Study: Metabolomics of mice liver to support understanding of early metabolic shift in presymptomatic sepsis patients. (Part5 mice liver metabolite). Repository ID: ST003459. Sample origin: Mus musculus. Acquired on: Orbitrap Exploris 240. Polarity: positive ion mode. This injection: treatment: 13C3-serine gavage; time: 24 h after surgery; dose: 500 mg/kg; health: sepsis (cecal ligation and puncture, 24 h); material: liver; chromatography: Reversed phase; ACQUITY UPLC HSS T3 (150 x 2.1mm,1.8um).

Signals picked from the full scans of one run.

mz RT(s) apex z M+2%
710.384 553 4.2e5 - -
440.358 553 2.7e5 - -
708.331 553 2.1e5 - -
83.060 553 1.2e5 - -
787.927 553 1.3e6 - -
746.773 553 7.8e5 - -
352.306 553 5.4e5 - -
886.479 553 4.2e5 - -
747.718 553 4.1e5 - -
396.332 553 4.0e5 - -
784.034 553 3.7e5 - -
255.232 553 3.6e5 - -
712.031 553 3.4e5 - -
837.561 553 3.1e5 - -
484.384 553 2.6e5 - -
789.480 553 2.3e5 - -
422.311 553 1.9e5 - -
788.261 554 6.2e5 1 -
746.353 554 4.3e5 - -
709.534 554 4.3e5 - -
945.508 554 4.2e5 - -
749.245 554 3.5e5 - -
886.602 554 3.3e5 - -
742.876 554 3.0e5 - -
787.702 554 2.9e5 - -
789.314 554 2.9e5 - -
711.980 554 2.8e5 - -
835.508 554 2.5e5 - -
790.922 554 2.1e5 - -
746.563 555 1.3e6 1 -
746.510 555 1.0e6 - -
709.185 555 8.9e5 - -
787.760 555 6.4e5 3 -
835.625 555 5.3e5 - -
747.930 555 3.1e5 - -
835.743 555 2.5e5 - -
784.200 555 2.0e5 - -
742.718 555 2.0e5 - -
788.204 555 1.3e6 - -
746.667 555 1.2e6 1 -
394.280 555 1.2e6 1 -
746.614 555 1.2e6 - -
787.982 555 1.2e6 1 -
788.038 555 9.9e5 1 -
834.216 555 8.9e5 - -
834.392 555 8.3e5 - -
746.403 555 7.6e5 - -
709.235 555 7.1e5 1 -
886.290 555 6.1e5 - -
834.452 555 5.8e5 1 -
834.156 555 5.7e5 - -
747.772 555 5.6e5 1 -
709.084 555 5.4e5 - -
834.568 555 4.9e5 - -
835.568 555 4.2e5 - -
945.243 555 3.9e5 - -
306.264 555 3.9e5 - -
109.101 555 3.7e5 - -
837.386 555 3.6e5 - -
747.039 555 3.5e5 - -
415.209 555 3.1e5 - -
945.374 555 3.1e5 - -
945.442 555 3.0e5 - -
742.665 555 2.8e5 - -
708.480 555 2.6e5 - -
742.983 555 2.6e5 - -
758.570 555 2.5e5 - -
792.198 555 2.3e5 - -
637.469 555 2.2e5 - -
788.428 555 2.2e5 - -
749.506 555 2.1e5 - -
292.248 556 1.4e6 - -
746.457 556 1.2e6 - -
709.285 556 1.1e6 - -
363.310 556 7.7e5 - -
886.353 556 6.3e5 - -
886.540 556 5.9e5 - -
746.826 556 5.8e5 - -
747.824 556 5.3e5 - -
318.245 556 5.2e5 - -
886.226 556 4.6e5 - -
95.085 556 4.5e5 - -
791.033 556 4.2e5 - -
834.099 556 4.0e5 - -
372.347 556 3.9e5 - -
301.218 556 3.7e5 - -
323.200 556 3.2e5 - -
788.372 556 3.2e5 - -
201.185 556 3.1e5 - -
886.668 556 2.9e5 - -
123.117 556 2.0e5 - -
81.070 556 1.9e5 - -
465.249 557 1.2e6 1 -
487.231 557 1.2e6 1 -
834.333 557 1.0e6 - -
746.720 557 9.2e5 - -
709.385 557 6.6e5 - -
787.816 557 5.6e5 2 -
834.509 557 5.0e5 - -
675.557 557 4.9e5 - -
385.293 557 3.5e5 - -
749.559 557 3.2e5 - -
503.205 557 3.2e5 - -
789.371 557 3.0e5 - -
784.147 557 2.6e5 - -
173.117 557 1.5e5 - -
268.227 557 1.0e6 - -
191.179 557 9.4e5 - -
709.335 557 9.4e5 - -
747.614 557 4.9e5 - -
233.190 557 3.8e5 - -
945.309 557 3.3e5 - -
789.092 557 2.9e5 - -
887.724 557 2.6e5 - -
835.685 557 2.1e5 - -
789.147 558 4.4e5 - -
789.202 558 4.2e5 - -
886.416 558 3.8e5 - -
833.978 558 3.0e5 - -
750.607 558 2.5e5 - -
373.306 559 6.8e5 - -
196.170 559 1.5e5 - -
887.540 559 1.7e5 - -
115.039 559 1.5e5 - -
429.319 561 6.3e5 - -
531.257 561 5.1e5 - -
387.274 561 5.1e5 1 -
300.290 561 3.6e5 - -
282.279 561 2.1e5 - -
709.484 562 5.5e5 - -
542.324 563 1.0e6 1 -
239.163 563 1.3e5 - -
288.922 563 1.3e5 - -
623.453 563 1.3e5 - -
158.097 563 1.2e5 - -
390.358 563 4.9e5 1 -
746.405 565 2.4e5 - -
253.216 565 1.6e5 - -
405.285 565 7.6e5 1 22
739.606 565 5.2e5 1 -
741.459 565 2.7e5 - -
473.345 565 2.6e5 - -
546.283 565 1.9e5 - -
413.251 565 1.8e5 - -
293.173 565 1.7e5 - -
623.954 565 1.4e5 - -
443.240 565 1.3e5 - -
115.075 565 1.1e5 - -
271.190 566 4.1e5 - -
719.445 566 2.9e5 2 -
267.268 566 2.8e5 - -
288.216 566 2.1e5 - -
308.279 566 1.3e5 - -
123.092 566 1.2e5 - -
344.227 567 3.2e5 - -
615.957 567 2.1e5 - -
213.148 567 1.2e5 - -
371.327 567 1.1e6 1 -
518.324 567 5.8e5 - -
697.432 567 4.6e5 2 -
364.227 567 2.2e5 - -
195.138 567 1.1e5 - -
675.419 568 6.0e5 2 -
402.338 568 2.4e5 - -
746.667 568 2.2e5 - -
393.309 568 1.9e5 - -
209.190 568 1.6e5 - -
592.372 569 1.2e6 1 -
653.406 569 9.0e5 2 -
615.455 569 2.4e5 - -
631.393 570 1.2e6 2 -
87.077 570 2.2e5 - -
601.440 570 1.8e5 2 -
258.243 571 9.2e5 - -
660.490 571 1.8e5 - -
123.080 571 1.2e5 - -
616.462 572 2.9e5 - -
636.399 572 1.1e6 1 -
264.253 572 2.5e5 - -
107.070 573 1.1e6 - -
425.215 573 1.1e6 1 -
329.159 573 8.8e5 1 -
269.209 573 3.0e5 - -
806.568 573 2.6e5 - -
572.437 573 2.4e5 - -
280.225 573 2.4e5 - -
361.222 573 2.0e5 - -
456.291 573 1.8e5 - -
434.276 573 1.6e5 - -
484.384 574 3.4e5 - -
528.411 574 2.8e5 - -
263.889 574 1.4e5 - -
694.495 574 1.3e5 - -
680.425 574 8.6e5 1 -
600.468 574 7.4e5 1 -
440.358 574 3.5e5 - -
408.253 574 1.7e5 - -
279.232 574 1.5e5 - -
297.242 574 1.3e5 - -
291.253 575 1.1e6 - -
308.279 575 4.5e5 - -
396.332 575 3.9e5 - -
352.306 575 3.6e5 - -
494.324 575 3.6e5 - -
335.279 575 3.5e5 - -
284.331 576 6.3e5 1 -
936.568 576 4.7e5 1 -
330.337 576 7.5e5 - -
724.452 576 5.1e5 1 -
579.426 576 1.7e5 - -
892.542 577 7.4e5 1 20
433.274 577 3.9e5 2 -
644.495 577 2.2e5 - -
341.172 577 2.0e5 - -
298.274 577 1.4e5 - -
280.263 577 1.2e5 - -
455.288 578 1.0e6 2 -
250.178 578 2.0e5 - -
848.516 578 1.1e6 1 19
768.478 578 1.9e5 - -
298.347 578 1.5e5 - -
387.274 579 2.1e5 - -
320.243 579 1.9e5 - -
452.280 579 1.8e5 - -
169.122 579 1.3e5 - -
422.311 580 1.1e6 1 -
405.285 580 8.5e5 1 -
375.290 580 4.8e5 1 -
496.306 580 2.3e5 - -
310.207 580 3.9e5 - -
199.133 580 1.8e5 - -
115.039 580 1.4e5 - -
121.101 580 1.3e5 - -
716.437 581 1.4e6 1 13
185.117 581 9.8e5 - -
231.159 581 8.6e5 - -
318.264 581 5.4e5 - -
397.304 581 4.0e5 2 -
807.574 581 2.2e5 - -
227.164 581 1.9e5 - -
139.112 581 1.9e5 - -
301.216 581 1.6e5 - -
593.944 581 1.5e5 - -
672.411 582 9.9e5 1 -
557.414 582 1.5e5 - -
628.384 584 7.8e5 1 -
325.178 584 2.4e5 - -
177.112 584 2.0e5 - -
584.358 584 6.3e5 1 -
372.347 584 4.2e5 - -
593.442 584 2.5e5 - -
71.049 584 1.4e5 - -
70.073 584 1.2e5 - -
540.332 585 3.8e5 1 -
444.362 585 3.8e5 - -
394.329 585 2.7e5 - -
449.317 585 1.7e5 - -
90.091 585 1.5e5 - -
343.296 587 2.2e5 - -
267.194 587 1.6e5 - -
406.120 589 2.3e5 - -
535.400 589 1.4e5 2 -
227.201 589 2.7e5 - -
209.190 589 1.4e5 - -
387.214 591 1.2e5 - -
299.222 591 1.1e5 - -
214.216 592 2.3e5 - -
383.141 592 1.9e5 - -
301.238 593 1.6e5 - -
343.332 594 7.7e5 1 -
571.931 594 1.5e5 - -
289.237 595 1.6e5 - -
311.219 595 1.3e5 - -
123.092 595 1.3e5 - -
253.216 595 1.8e5 - -
412.379 597 1.3e5 - -
276.290 597 1.3e5 - -
285.242 597 3.0e5 - -
356.352 597 1.9e5 - -
243.195 597 1.7e5 - -
127.112 597 1.2e5 - -
150.027 597 1.2e5 - -
590.322 598 9.7e5 1 -
571.429 598 2.8e5 - -
329.211 598 2.1e5 - -
570.421 598 1.7e5 - -
167.055 599 1.9e5 - -
526.395 599 1.4e5 - -
463.131 599 1.3e6 1 29
371.101 599 4.7e5 1 -
480.157 599 4.0e5 1 -
297.082 599 3.5e5 - -
445.120 599 3.3e5 - -
223.064 599 2.3e5 - -
115.039 600 1.4e5 - -
549.416 601 2.5e5 - -
526.293 601 1.9e5 - -
686.439 601 1.8e5 - -
566.322 601 1.1e6 1 -
701.408 601 1.4e5 - -
687.244 602 3.0e5 1 -
512.416 602 1.2e5 - -
782.569 603 5.0e5 1 23
353.230 603 3.7e5 - -
400.342 603 1.6e5 - -
367.251 603 1.5e5 - -
502.293 603 7.8e5 1 -
294.240 603 3.6e5 - -
549.918 603 1.4e5 - -
478.293 604 1.5e5 - -
115.038 604 1.1e5 - -
360.362 608 1.7e5 - -
309.240 609 1.3e5 - -
228.232 609 9.3e5 1 -
250.214 610 1.8e5 - -
313.274 611 4.5e5 1 -
281.247 611 1.4e5 - -
299.258 612 7.2e5 1 -
321.240 612 1.2e5 - -
261.242 615 6.1e5 - -
320.316 615 1.9e5 - -
303.289 615 1.6e5 - -
115.039 616 1.5e5 - -
568.340 616 9.7e5 1 -
385.154 616 3.7e5 1 -
394.214 616 1.6e5 - -
344.316 616 1.2e5 - -
527.904 616 1.1e5 - -
363.172 617 7.9e5 1 -
311.295 617 1.4e5 - -
305.269 618 1.4e5 - -
326.269 618 1.4e5 - -
325.235 618 2.2e5 - -
125.096 618 1.2e5 - -
544.340 620 6.2e5 1 -
527.403 620 1.8e5 - -
370.295 621 2.2e5 - -
570.356 624 6.5e5 1 -
414.322 624 1.2e5 - -
485.811 626 1.1e6 - -
283.263 626 4.3e5 - -
503.822 626 4.2e5 - -
294.920 626 3.8e5 - -
471.795 626 2.7e5 - -
441.329 626 1.2e5 - -
347.316 626 1.5e5 - -
115.039 626 1.4e5 - -
364.342 627 4.5e5 - -
471.236 627 4.2e5 1 -
444.299 627 3.1e5 - -
449.254 627 2.7e5 - -
487.210 627 2.0e5 - -
376.297 628 1.3e5 - -
371.101 628 4.8e5 1 -
776.573 630 1.2e5 - -
732.547 630 2.2e5 - -
505.390 630 1.5e5 2 -
228.232 631 4.1e5 - -
688.521 632 3.1e5 1 -
314.269 632 1.8e5 - -
645.499 633 1.8e5 - -
279.232 634 1.5e5 - -
488.325 635 7.1e5 1 -
408.368 635 6.4e5 1 -
493.281 635 2.2e5 - -
531.236 635 1.3e5 - -
515.262 635 2.9e5 - -
362.212 635 1.8e5 - -
379.238 636 4.5e5 1 -
250.086 636 2.9e5 - -
496.340 636 2.7e5 - -
241.216 636 1.8e5 - -
384.193 636 1.4e5 - -
512.416 637 5.6e5 1 -
211.206 638 1.5e5 - -
189.112 638 1.2e5 - -
172.133 639 8.5e5 1 -
194.115 639 7.0e5 - -
341.209 639 2.9e5 - -
188.128 639 2.5e5 - -
320.279 639 2.4e5 - -
173.117 639 2.2e5 - -
352.246 639 1.7e5 - -
749.464 640 1.5e5 2 -
727.450 641 2.0e5 2 -
452.395 642 7.1e5 1 -
532.351 642 6.9e5 1 -
261.221 643 1.7e5 - -
688.521 643 3.4e5 1 -
705.437 643 2.9e5 2 -
401.337 643 1.9e5 - -
806.570 644 1.3e5 - -
644.494 645 4.2e5 - -
683.424 646 3.5e5 2 -
372.893 646 1.3e5 - -
600.468 647 5.7e5 1 -
661.411 647 5.1e5 2 -
556.442 648 6.4e5 1 -
570.356 648 2.3e5 1 -
639.398 649 5.7e5 2 -
